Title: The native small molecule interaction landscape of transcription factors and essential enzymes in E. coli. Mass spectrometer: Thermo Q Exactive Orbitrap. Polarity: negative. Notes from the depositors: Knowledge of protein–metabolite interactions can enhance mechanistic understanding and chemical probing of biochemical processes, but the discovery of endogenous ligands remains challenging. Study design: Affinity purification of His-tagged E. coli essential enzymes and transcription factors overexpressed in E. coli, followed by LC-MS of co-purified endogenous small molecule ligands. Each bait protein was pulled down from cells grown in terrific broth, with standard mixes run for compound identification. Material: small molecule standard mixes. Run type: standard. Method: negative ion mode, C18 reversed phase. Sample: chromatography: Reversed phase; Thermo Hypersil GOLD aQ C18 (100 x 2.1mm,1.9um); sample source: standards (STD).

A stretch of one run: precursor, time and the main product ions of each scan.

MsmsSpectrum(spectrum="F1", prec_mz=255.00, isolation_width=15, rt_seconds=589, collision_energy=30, peaks=[(255.23,83),(230.98,18),(214.99,16),(202.99,16),(188.97,19),(174.99,12),(158.98,24),(145.00,13),(132.98,14),(131.98,13),(130.98,100),(120.95,17),(117.00,50),(102.99,61)])

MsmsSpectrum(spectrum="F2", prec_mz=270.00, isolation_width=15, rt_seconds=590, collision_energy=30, peaks=[(174.95,11),(160.97,15),(159.98,8),(158.98,63),(146.96,18),(132.98,22),(131.98,13),(130.98,100),(117.00,10),(114.99,7),(104.98,5),(102.99,31),(96.96,8),(61.99,7)])

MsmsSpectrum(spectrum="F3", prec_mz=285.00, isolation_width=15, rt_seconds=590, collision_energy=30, peaks=[(283.26,25),(252.98,13),(224.98,8),(174.95,83),(160.98,11),(158.98,29),(146.96,100),(132.98,17),(131.98,5),(130.98,55),(118.96,17),(104.98,5),(102.99,11),(68.99,5)])

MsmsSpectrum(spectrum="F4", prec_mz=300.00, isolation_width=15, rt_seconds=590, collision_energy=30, peaks=[(297.15,2),(284.03,2),(220.93,2),(183.01,1),(175.96,3),(174.95,86),(164.93,2),(147.96,3),(146.96,100),(136.93,2),(118.96,16),(61.99,1)])

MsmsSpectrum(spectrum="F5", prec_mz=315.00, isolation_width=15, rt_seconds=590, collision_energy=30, peaks=[(312.17,15),(311.17,100),(188.97,10),(184.02,10),(183.01,54),(178.95,12),(174.96,48),(160.98,13),(150.95,22),(146.96,68),(122.96,6),(118.96,15),(61.99,12),(57.03,6)])

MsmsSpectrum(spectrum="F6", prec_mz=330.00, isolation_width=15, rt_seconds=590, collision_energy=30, peaks=[(329.16,3),(327.31,5),(327.18,6),(326.19,25),(325.18,100),(197.03,4),(184.02,8),(183.01,63),(174.95,5),(166.99,35),(146.96,10),(87.01,6),(68.99,59),(57.03,5)])

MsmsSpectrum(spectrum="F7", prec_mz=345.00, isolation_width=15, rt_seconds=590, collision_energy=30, peaks=[(343.30,15),(340.20,26),(339.29,9),(339.20,100),(184.02,12),(183.01,81),(174.95,14),(146.96,28),(132.98,10),(130.98,9),(118.96,9),(87.01,14),(59.01,7),(57.03,10)])

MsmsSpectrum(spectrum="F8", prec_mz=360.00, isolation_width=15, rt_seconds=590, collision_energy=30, peaks=[(338.95,34),(288.94,15),(276.92,13),(234.94,26),(220.93,15),(209.00,31),(181.00,29),(174.96,72),(160.98,14),(158.98,22),(146.96,100),(132.98,32),(130.98,43),(118.97,15)])

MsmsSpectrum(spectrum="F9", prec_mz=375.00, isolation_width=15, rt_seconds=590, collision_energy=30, peaks=[(369.21,6),(341.22,7),(313.22,6),(304.91,20),(264.90,7),(255.23,4),(236.91,4),(224.97,4),(174.95,95),(146.96,100),(130.98,4),(118.97,10),(87.01,3),(57.03,3)])

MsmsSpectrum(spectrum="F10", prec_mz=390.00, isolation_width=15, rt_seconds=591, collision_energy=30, peaks=[(385.19,24),(369.25,44),(341.25,49),(264.90,35),(250.92,26),(236.91,26),(174.96,69),(160.98,25),(146.96,100),(130.98,60),(118.96,27),(102.99,35),(97.06,23),(87.01,40)])

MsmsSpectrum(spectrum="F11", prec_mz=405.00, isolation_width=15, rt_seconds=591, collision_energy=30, peaks=[(288.94,14),(278.92,10),(276.92,12),(274.96,14),(248.92,14),(174.95,100),(164.93,11),(160.98,16),(158.98,34),(146.96,95),(132.98,21),(130.98,51),(118.97,10),(102.99,15)])

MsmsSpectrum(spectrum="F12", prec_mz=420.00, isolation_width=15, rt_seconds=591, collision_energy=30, peaks=[(304.91,15),(288.94,7),(276.92,11),(248.92,6),(178.95,3),(175.96,3),(174.95,100),(164.93,4),(160.98,11),(158.98,9),(146.96,99),(132.98,10),(130.98,18),(118.97,8)])

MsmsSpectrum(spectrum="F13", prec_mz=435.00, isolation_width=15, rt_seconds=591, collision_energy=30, peaks=[(434.87,3),(305.92,1),(304.91,19),(276.92,2),(264.90,1),(220.93,1),(178.95,2),(176.96,2),(175.96,1),(174.95,94),(147.96,2),(146.96,100),(118.97,8),(91.76,2)])

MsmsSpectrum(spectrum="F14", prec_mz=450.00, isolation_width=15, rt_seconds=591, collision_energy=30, peaks=[(410.86,16),(354.93,15),(338.96,21),(336.92,14),(310.88,16),(304.91,15),(278.92,16),(264.90,20),(234.94,26),(188.97,16),(174.96,100),(160.98,16),(146.96,98),(57.03,23)])

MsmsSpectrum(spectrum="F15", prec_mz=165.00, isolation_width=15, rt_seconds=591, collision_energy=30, peaks=[(158.98,2),(146.96,2),(132.98,21),(131.98,14),(130.98,84),(118.96,6),(114.99,3),(104.98,14),(103.99,11),(102.99,69),(88.99,2),(86.99,9),(71.00,2),(68.99,100)])

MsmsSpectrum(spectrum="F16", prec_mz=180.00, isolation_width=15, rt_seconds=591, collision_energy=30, peaks=[(174.95,7),(168.96,1),(150.95,3),(148.96,1),(147.96,2),(146.96,100),(122.96,1),(118.96,56),(90.97,2)])

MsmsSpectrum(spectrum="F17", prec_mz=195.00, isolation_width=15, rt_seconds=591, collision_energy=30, peaks=[(188.97,17),(182.98,28),(168.96,100),(166.98,27),(160.98,100),(155.11,23),(154.95,28),(152.97,54),(150.99,25),(132.98,23),(118.96,22),(108.99,18),(61.99,69),(59.01,22)])

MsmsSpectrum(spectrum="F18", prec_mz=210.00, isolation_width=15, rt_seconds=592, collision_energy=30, peaks=[(207.14,5),(207.01,11),(204.03,21),(200.99,8),(197.99,33),(196.99,13),(184.97,9),(183.98,9),(182.98,100),(170.96,6),(169.96,9),(168.96,80),(144.01,34),(57.03,6)])

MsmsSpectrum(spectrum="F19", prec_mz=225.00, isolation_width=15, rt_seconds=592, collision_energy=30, peaks=[(198.99,6),(197.99,13),(196.99,100),(194.98,10),(180.96,8),(166.98,23),(164.97,5),(158.98,10),(152.97,21),(146.96,6),(132.98,8),(130.98,17),(112.98,7),(102.99,6)])

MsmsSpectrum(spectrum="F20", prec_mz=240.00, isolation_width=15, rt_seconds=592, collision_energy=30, peaks=[(210.99,15),(210.00,19),(209.00,80),(183.00,9),(181.00,54),(174.95,78),(162.99,14),(150.99,53),(146.96,100),(132.98,31),(130.98,11),(118.96,23),(102.99,10),(87.01,14)])

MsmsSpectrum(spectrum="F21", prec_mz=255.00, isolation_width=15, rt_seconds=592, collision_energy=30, peaks=[(255.23,87),(230.98,18),(214.99,18),(202.99,15),(188.97,18),(174.99,13),(158.98,23),(145.00,9),(132.98,15),(131.98,12),(130.98,100),(120.95,13),(117.00,50),(102.99,60)])

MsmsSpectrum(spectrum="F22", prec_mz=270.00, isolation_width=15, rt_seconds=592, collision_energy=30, peaks=[(174.96,10),(160.97,11),(159.98,8),(158.98,53),(146.96,19),(132.98,19),(131.98,16),(130.98,100),(117.00,9),(114.99,8),(104.98,5),(102.99,32),(96.96,6),(61.99,7)])

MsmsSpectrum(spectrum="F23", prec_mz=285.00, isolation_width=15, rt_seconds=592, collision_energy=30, peaks=[(283.26,23),(252.98,12),(248.92,5),(224.98,6),(174.96,83),(160.98,11),(158.98,24),(146.96,100),(132.98,21),(131.98,9),(130.98,53),(118.96,17),(104.98,6),(102.99,14)])

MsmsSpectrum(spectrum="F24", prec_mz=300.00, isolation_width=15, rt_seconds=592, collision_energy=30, peaks=[(297.15,2),(276.92,1),(248.92,1),(175.96,3),(174.95,76),(164.93,1),(147.96,2),(146.96,100),(136.93,2),(118.96,14),(61.99,1)])

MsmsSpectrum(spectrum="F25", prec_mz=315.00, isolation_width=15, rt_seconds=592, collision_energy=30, peaks=[(313.17,8),(312.17,27),(311.17,100),(188.97,11),(184.02,9),(183.01,56),(178.95,17),(174.95,54),(160.98,11),(150.95,28),(146.96,75),(122.96,8),(118.96,17),(61.99,13)])

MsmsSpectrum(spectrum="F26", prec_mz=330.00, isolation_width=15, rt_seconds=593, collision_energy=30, peaks=[(327.31,7),(327.18,6),(326.19,20),(325.18,100),(184.02,9),(183.01,65),(174.96,5),(170.00,4),(166.99,41),(146.96,8),(118.96,5),(87.01,7),(68.99,64),(57.03,5)])

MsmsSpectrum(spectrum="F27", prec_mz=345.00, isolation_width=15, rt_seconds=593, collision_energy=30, peaks=[(343.30,14),(341.20,11),(340.20,29),(339.20,100),(220.93,8),(184.02,10),(183.01,86),(174.95,11),(146.96,37),(132.98,10),(130.98,12),(97.06,8),(87.01,15),(57.03,10)])

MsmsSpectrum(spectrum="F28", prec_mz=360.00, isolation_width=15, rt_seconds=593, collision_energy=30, peaks=[(338.95,34),(310.96,18),(280.95,16),(234.94,32),(220.93,17),(209.00,32),(181.00,25),(174.95,87),(160.98,19),(158.98,18),(146.96,100),(132.98,31),(130.98,41),(118.96,19)])

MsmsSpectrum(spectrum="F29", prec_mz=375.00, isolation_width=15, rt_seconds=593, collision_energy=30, peaks=[(369.21,4),(341.22,6),(313.23,7),(304.91,19),(264.90,6),(255.23,5),(236.91,4),(196.94,4),(174.95,94),(146.96,100),(130.98,4),(118.96,9),(87.01,5),(57.03,4)])

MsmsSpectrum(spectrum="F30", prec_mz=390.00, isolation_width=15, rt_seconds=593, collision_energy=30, peaks=[(369.25,55),(341.25,48),(283.26,29),(264.90,32),(232.95,23),(174.95,65),(160.98,28),(158.98,21),(146.96,100),(130.98,42),(118.96,22),(102.99,36),(87.01,32),(57.03,27)])

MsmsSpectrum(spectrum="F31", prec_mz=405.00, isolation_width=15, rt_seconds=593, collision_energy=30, peaks=[(288.94,15),(278.92,11),(276.92,11),(274.96,14),(248.92,12),(174.95,100),(164.93,15),(160.98,19),(158.98,38),(146.96,99),(132.98,18),(130.98,63),(118.96,13),(102.99,19)])

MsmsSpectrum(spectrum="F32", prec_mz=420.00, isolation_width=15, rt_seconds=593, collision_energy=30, peaks=[(304.91,9),(288.94,5),(276.92,14),(248.92,5),(220.93,3),(174.95,100),(164.93,3),(160.98,9),(158.98,9),(146.96,93),(132.98,7),(131.98,3),(130.98,18),(118.96,7)])

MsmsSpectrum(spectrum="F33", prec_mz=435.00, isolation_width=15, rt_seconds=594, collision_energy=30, peaks=[(434.87,4),(305.91,1),(304.91,21),(276.92,2),(264.90,2),(248.92,1),(178.95,2),(175.96,3),(174.95,90),(150.95,2),(147.96,3),(146.96,100),(118.96,7),(57.03,1)])

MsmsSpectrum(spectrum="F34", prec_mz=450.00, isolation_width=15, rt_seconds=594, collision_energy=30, peaks=[(382.86,13),(354.93,22),(338.95,21),(278.92,16),(264.90,28),(238.92,14),(234.94,26),(224.97,15),(188.97,13),(174.95,87),(146.96,100),(130.98,18),(87.01,15),(57.03,15)])

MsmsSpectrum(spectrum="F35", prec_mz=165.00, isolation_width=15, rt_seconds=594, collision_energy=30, peaks=[(158.98,2),(146.96,3),(136.93,2),(132.98,21),(131.98,13),(130.98,85),(118.96,6),(114.99,3),(104.98,14),(103.99,11),(102.99,71),(88.99,2),(86.99,10),(68.99,100)])

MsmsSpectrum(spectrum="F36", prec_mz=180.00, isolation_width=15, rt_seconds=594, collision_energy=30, peaks=[(174.95,6),(168.96,2),(150.95,3),(148.96,1),(147.96,2),(146.96,100),(122.96,1),(118.96,59),(90.97,2)])

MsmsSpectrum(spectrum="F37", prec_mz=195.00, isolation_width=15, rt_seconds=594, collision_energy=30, peaks=[(182.98,30),(168.96,100),(166.98,26),(160.98,94),(155.11,17),(154.95,25),(152.97,46),(150.99,27),(132.98,22),(118.96,27),(108.99,15),(61.99,64),(59.01,26),(57.03,16)])

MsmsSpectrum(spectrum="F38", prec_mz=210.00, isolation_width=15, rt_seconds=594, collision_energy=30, peaks=[(207.14,5),(207.01,13),(204.03,21),(200.99,11),(197.99,37),(196.99,14),(184.97,11),(183.98,14),(182.98,100),(170.96,5),(169.96,5),(168.96,75),(144.01,36),(57.03,7)])

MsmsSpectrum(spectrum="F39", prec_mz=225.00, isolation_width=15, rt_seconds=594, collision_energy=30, peaks=[(198.99,7),(197.99,13),(196.99,100),(194.98,9),(180.96,6),(166.98,21),(158.98,9),(152.97,20),(146.96,5),(132.98,7),(130.98,16),(112.98,6),(102.99,5),(68.99,5)])

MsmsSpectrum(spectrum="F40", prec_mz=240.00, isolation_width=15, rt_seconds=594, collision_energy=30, peaks=[(210.99,13),(210.00,16),(209.00,77),(182.00,9),(181.00,47),(174.95,73),(162.99,12),(152.99,10),(151.99,10),(150.99,47),(146.96,100),(132.98,29),(118.96,20),(87.01,12)])

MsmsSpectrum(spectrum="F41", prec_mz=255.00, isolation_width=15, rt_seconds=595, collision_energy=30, peaks=[(255.23,78),(230.98,17),(214.99,16),(202.99,16),(188.97,20),(174.99,11),(158.98,22),(145.00,10),(132.98,15),(131.98,13),(130.98,100),(120.95,18),(117.00,45),(102.99,61)])

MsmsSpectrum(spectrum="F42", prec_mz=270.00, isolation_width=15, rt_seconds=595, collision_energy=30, peaks=[(174.95,10),(160.97,12),(159.98,10),(158.98,61),(146.96,18),(132.98,22),(131.98,16),(130.98,100),(117.00,10),(114.99,7),(104.98,6),(102.99,35),(96.96,8),(61.99,6)])

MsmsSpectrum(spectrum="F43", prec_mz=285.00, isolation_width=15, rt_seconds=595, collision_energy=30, peaks=[(283.26,21),(252.98,11),(224.98,6),(174.95,81),(160.98,11),(158.98,25),(146.96,100),(132.98,18),(131.98,5),(130.98,51),(118.96,15),(102.99,13),(80.98,5),(68.99,6)])

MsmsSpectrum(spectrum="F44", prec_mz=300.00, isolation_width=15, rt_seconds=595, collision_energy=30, peaks=[(297.15,2),(248.92,1),(175.96,2),(174.95,68),(164.93,1),(147.96,2),(146.96,100),(136.93,1),(118.96,14),(61.99,1)])

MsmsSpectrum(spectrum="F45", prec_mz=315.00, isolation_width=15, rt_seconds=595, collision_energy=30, peaks=[(313.16,7),(312.17,18),(311.17,100),(188.97,11),(184.02,7),(183.01,55),(178.95,16),(174.96,59),(160.98,12),(150.95,29),(146.96,82),(118.97,18),(96.96,7),(61.99,11)])

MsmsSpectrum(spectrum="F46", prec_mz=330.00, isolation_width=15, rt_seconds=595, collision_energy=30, peaks=[(327.31,4),(327.18,5),(326.19,24),(325.18,100),(184.02,8),(183.01,62),(174.95,6),(166.99,36),(146.96,11),(97.06,4),(87.01,4),(68.99,63),(59.01,3),(57.03,6)])

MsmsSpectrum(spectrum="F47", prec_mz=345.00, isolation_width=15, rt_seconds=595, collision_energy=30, peaks=[(343.30,9),(340.20,25),(339.29,7),(339.20,100),(310.92,10),(184.02,9),(183.01,67),(174.95,14),(146.96,24),(132.98,8),(130.98,14),(118.96,7),(87.01,15),(57.03,8)])

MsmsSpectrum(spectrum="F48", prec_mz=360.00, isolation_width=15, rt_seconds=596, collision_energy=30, peaks=[(338.95,28),(310.96,14),(252.95,13),(234.94,22),(220.93,12),(209.00,30),(181.00,20),(174.95,70),(160.98,15),(158.98,16),(150.99,14),(146.96,100),(132.98,21),(130.98,27)])

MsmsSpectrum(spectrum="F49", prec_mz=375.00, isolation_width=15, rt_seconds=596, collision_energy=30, peaks=[(369.21,4),(342.22,3),(341.22,7),(313.22,5),(304.91,18),(264.90,6),(255.23,5),(236.91,3),(174.95,89),(146.96,100),(130.98,4),(118.96,11),(97.06,3),(87.01,4)])

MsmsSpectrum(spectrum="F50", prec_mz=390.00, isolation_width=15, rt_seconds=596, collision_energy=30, peaks=[(385.19,34),(369.25,59),(341.25,62),(264.90,41),(236.91,30),(174.95,62),(160.98,27),(158.98,29),(146.96,100),(132.98,36),(130.98,71),(118.97,29),(102.99,35),(57.03,28)])

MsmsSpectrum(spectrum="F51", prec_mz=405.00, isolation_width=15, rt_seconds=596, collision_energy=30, peaks=[(288.94,16),(274.96,15),(248.92,9),(174.96,99),(164.93,12),(160.98,18),(158.98,33),(148.96,9),(146.96,100),(132.98,20),(130.98,65),(118.96,14),(117.00,10),(102.99,17)])

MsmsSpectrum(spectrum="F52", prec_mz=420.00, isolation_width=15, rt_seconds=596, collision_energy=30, peaks=[(304.91,12),(288.94,7),(276.92,13),(248.92,5),(174.96,100),(166.92,3),(164.93,6),(160.98,11),(158.98,10),(146.96,98),(136.93,3),(132.98,12),(130.98,18),(118.96,10)])

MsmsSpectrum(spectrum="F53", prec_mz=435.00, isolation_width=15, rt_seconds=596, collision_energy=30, peaks=[(434.87,3),(305.92,2),(304.95,2),(304.91,22),(264.90,2),(248.92,2),(220.93,3),(178.95,2),(175.96,3),(174.95,97),(150.95,1),(147.96,2),(146.96,100),(118.96,6)])

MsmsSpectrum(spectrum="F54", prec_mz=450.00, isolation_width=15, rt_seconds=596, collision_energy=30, peaks=[(382.86,15),(354.93,21),(338.96,17),(310.96,14),(264.90,24),(238.92,16),(236.91,13),(234.94,22),(174.95,90),(160.98,13),(146.96,100),(130.98,14),(87.01,15),(57.03,16)])

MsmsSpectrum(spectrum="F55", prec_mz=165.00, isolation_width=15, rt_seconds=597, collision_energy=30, peaks=[(158.98,2),(146.96,2),(136.93,2),(132.98,23),(131.98,13),(130.98,85),(118.96,7),(114.99,3),(104.98,16),(103.99,10),(102.99,76),(88.99,2),(86.99,11),(68.99,100)])

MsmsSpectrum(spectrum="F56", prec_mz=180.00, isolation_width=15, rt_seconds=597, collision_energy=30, peaks=[(174.95,6),(150.95,3),(147.96,2),(146.96,100),(122.96,2),(118.96,59),(90.97,2)])

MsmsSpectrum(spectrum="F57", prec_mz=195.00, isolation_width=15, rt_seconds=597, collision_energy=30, peaks=[(182.98,28),(171.01,20),(168.96,95),(166.98,27),(160.98,100),(155.11,19),(154.95,25),(152.97,50),(150.99,21),(132.98,25),(118.96,20),(61.99,52),(59.01,22),(57.03,15)])

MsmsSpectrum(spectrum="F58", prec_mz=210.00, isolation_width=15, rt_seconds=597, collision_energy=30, peaks=[(207.01,13),(204.03,18),(200.99,8),(197.99,33),(196.99,11),(184.97,10),(183.98,10),(182.98,100),(170.96,6),(169.96,5),(168.96,63),(144.01,32),(138.95,5),(57.03,5)])

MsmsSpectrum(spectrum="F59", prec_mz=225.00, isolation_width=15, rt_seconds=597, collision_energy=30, peaks=[(198.99,7),(197.99,12),(196.99,100),(194.98,8),(180.96,6),(166.98,20),(164.97,5),(158.98,8),(152.97,21),(146.96,5),(132.98,8),(130.98,15),(112.98,7),(68.99,5)])

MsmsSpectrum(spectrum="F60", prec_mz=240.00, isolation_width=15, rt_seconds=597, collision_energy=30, peaks=[(210.99,16),(210.00,16),(209.00,81),(183.00,12),(182.00,9),(181.00,50),(174.96,75),(162.99,15),(150.99,48),(146.96,100),(132.98,30),(130.98,10),(118.96,21),(87.01,14)])

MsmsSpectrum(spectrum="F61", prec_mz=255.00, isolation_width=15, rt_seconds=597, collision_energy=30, peaks=[(255.23,84),(230.98,18),(214.99,14),(202.99,16),(188.97,19),(174.99,11),(158.98,20),(145.00,11),(132.98,13),(131.98,11),(130.98,100),(120.95,16),(117.00,54),(102.99,59)])

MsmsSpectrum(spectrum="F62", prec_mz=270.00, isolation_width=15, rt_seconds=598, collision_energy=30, peaks=[(174.96,9),(160.98,13),(159.98,10),(158.98,59),(146.96,17),(132.98,16),(131.98,14),(130.98,100),(120.95,5),(117.00,10),(114.99,6),(102.99,32),(96.96,8),(61.99,7)])

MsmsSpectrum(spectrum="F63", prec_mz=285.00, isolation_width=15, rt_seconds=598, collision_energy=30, peaks=[(284.27,5),(283.26,22),(252.98,14),(224.98,7),(174.96,74),(160.98,10),(158.98,25),(146.96,100),(132.98,14),(130.98,51),(118.96,15),(102.99,13),(80.98,5),(68.99,6)])

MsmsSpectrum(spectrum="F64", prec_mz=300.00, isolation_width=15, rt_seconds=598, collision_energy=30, peaks=[(284.03,1),(248.92,2),(220.93,1),(175.96,2),(174.95,72),(164.93,1),(148.96,1),(147.96,3),(146.96,100),(136.93,2),(118.96,14),(61.99,1)])

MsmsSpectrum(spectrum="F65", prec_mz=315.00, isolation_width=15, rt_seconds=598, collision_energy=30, peaks=[(312.17,22),(311.17,100),(188.97,8),(184.02,6),(183.01,59),(178.95,14),(174.95,47),(160.98,11),(150.95,25),(146.96,85),(118.96,15),(99.04,7),(61.99,12),(57.03,6)])

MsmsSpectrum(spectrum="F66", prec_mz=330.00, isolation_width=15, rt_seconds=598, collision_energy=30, peaks=[(327.31,6),(327.19,7),(326.19,19),(325.18,100),(197.03,3),(185.01,3),(184.02,8),(183.01,57),(174.96,5),(166.99,35),(146.96,10),(87.01,6),(68.99,58),(57.03,7)])

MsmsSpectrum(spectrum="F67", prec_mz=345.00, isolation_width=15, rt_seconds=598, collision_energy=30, peaks=[(343.30,11),(340.20,23),(339.29,8),(339.20,100),(184.01,9),(183.01,81),(174.96,13),(164.93,8),(146.96,26),(132.98,8),(130.98,13),(118.96,8),(102.99,9),(87.01,13)])

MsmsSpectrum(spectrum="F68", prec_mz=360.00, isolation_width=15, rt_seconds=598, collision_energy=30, peaks=[(338.95,32),(310.96,18),(280.95,17),(276.92,18),(252.95,16),(234.94,25),(220.93,17),(209.00,32),(181.00,24),(174.95,83),(158.98,21),(146.96,100),(132.98,30),(130.98,36)])

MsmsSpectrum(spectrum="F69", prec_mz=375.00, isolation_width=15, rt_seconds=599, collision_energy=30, peaks=[(369.21,4),(341.22,7),(313.22,5),(304.91,18),(264.90,7),(255.23,5),(236.91,5),(175.96,5),(174.95,99),(146.96,100),(130.98,4),(118.96,8),(87.01,4),(57.03,4)])

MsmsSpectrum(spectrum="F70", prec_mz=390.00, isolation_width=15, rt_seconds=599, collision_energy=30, peaks=[(369.25,47),(341.25,38),(283.26,28),(278.92,24),(264.90,33),(236.91,29),(234.94,26),(174.95,66),(160.98,31),(146.96,100),(132.98,30),(130.98,51),(102.99,31),(87.01,26)])

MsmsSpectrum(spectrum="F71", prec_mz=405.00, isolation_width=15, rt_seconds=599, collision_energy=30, peaks=[(288.94,18),(278.92,10),(276.92,9),(274.96,12),(248.92,9),(174.95,96),(164.93,13),(160.98,17),(158.98,35),(146.96,100),(132.98,13),(130.98,55),(118.97,15),(102.99,20)])

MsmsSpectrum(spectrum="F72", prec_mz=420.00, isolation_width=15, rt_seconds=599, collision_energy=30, peaks=[(304.91,12),(288.94,7),(276.92,11),(248.92,5),(220.93,4),(175.96,3),(174.95,100),(164.93,4),(160.98,12),(158.98,10),(146.96,96),(132.98,8),(130.98,19),(118.96,10)])

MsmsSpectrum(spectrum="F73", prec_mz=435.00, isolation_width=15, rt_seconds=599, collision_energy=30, peaks=[(434.87,4),(304.91,25),(276.92,1),(248.92,2),(220.93,3),(178.95,2),(176.96,1),(175.96,3),(174.95,100),(150.95,2),(147.96,2),(146.96,99),(118.97,7),(87.01,2)])

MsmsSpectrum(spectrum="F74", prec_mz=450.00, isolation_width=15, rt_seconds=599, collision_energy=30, peaks=[(354.93,16),(338.96,20),(338.87,13),(304.91,13),(278.92,15),(264.90,31),(236.91,16),(234.94,17),(188.97,16),(174.96,100),(160.98,16),(146.96,97),(118.96,16),(57.03,14)])

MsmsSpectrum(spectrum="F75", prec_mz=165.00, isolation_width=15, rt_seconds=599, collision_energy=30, peaks=[(158.98,3),(146.96,3),(132.98,23),(131.98,14),(130.98,85),(118.96,6),(114.99,4),(104.98,14),(103.99,10),(102.99,71),(88.99,2),(86.99,9),(71.00,2),(68.99,100)])

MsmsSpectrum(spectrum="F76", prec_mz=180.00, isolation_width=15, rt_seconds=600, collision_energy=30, peaks=[(174.96,6),(150.95,3),(148.96,1),(147.96,3),(146.96,100),(122.96,2),(119.97,1),(118.96,61),(90.97,2),(61.99,1)])

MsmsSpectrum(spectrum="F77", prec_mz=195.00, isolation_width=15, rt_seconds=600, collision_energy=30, peaks=[(188.97,17),(182.98,17),(168.96,94),(166.98,25),(160.98,100),(155.11,23),(154.95,21),(152.97,37),(150.99,19),(132.98,22),(118.96,19),(61.99,62),(59.01,24),(57.03,15)])

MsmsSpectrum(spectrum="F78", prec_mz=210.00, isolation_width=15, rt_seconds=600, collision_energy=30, peaks=[(207.01,13),(204.03,19),(200.99,8),(197.99,36),(196.99,11),(184.97,11),(183.98,13),(182.98,100),(170.96,7),(169.96,6),(168.96,73),(144.01,31),(59.01,5),(57.03,6)])

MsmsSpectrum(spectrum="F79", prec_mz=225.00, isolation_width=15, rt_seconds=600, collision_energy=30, peaks=[(198.99,7),(197.99,12),(196.99,100),(194.98,8),(180.97,7),(166.98,22),(158.98,9),(152.97,21),(132.98,10),(130.98,14),(112.98,12),(104.98,6),(102.99,5),(68.99,9)])

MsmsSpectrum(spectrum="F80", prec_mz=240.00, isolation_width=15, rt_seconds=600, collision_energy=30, peaks=[(210.99,13),(210.00,18),(209.00,73),(183.00,9),(181.00,49),(174.95,75),(162.99,12),(152.99,9),(150.99,49),(146.96,100),(132.98,34),(130.98,11),(118.96,20),(87.01,14)])

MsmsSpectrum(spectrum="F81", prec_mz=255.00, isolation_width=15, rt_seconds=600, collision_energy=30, peaks=[(255.23,83),(230.98,21),(214.99,16),(202.99,17),(188.97,17),(174.99,11),(158.98,23),(145.00,13),(132.98,17),(131.98,12),(130.98,100),(120.95,18),(117.00,51),(102.99,59)])

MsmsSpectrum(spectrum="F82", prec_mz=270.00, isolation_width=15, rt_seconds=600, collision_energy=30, peaks=[(265.15,8),(174.95,10),(160.97,9),(159.98,8),(158.98,57),(146.96,17),(132.98,19),(131.98,14),(130.98,100),(117.00,8),(114.99,7),(102.99,27),(96.96,9),(61.99,8)])
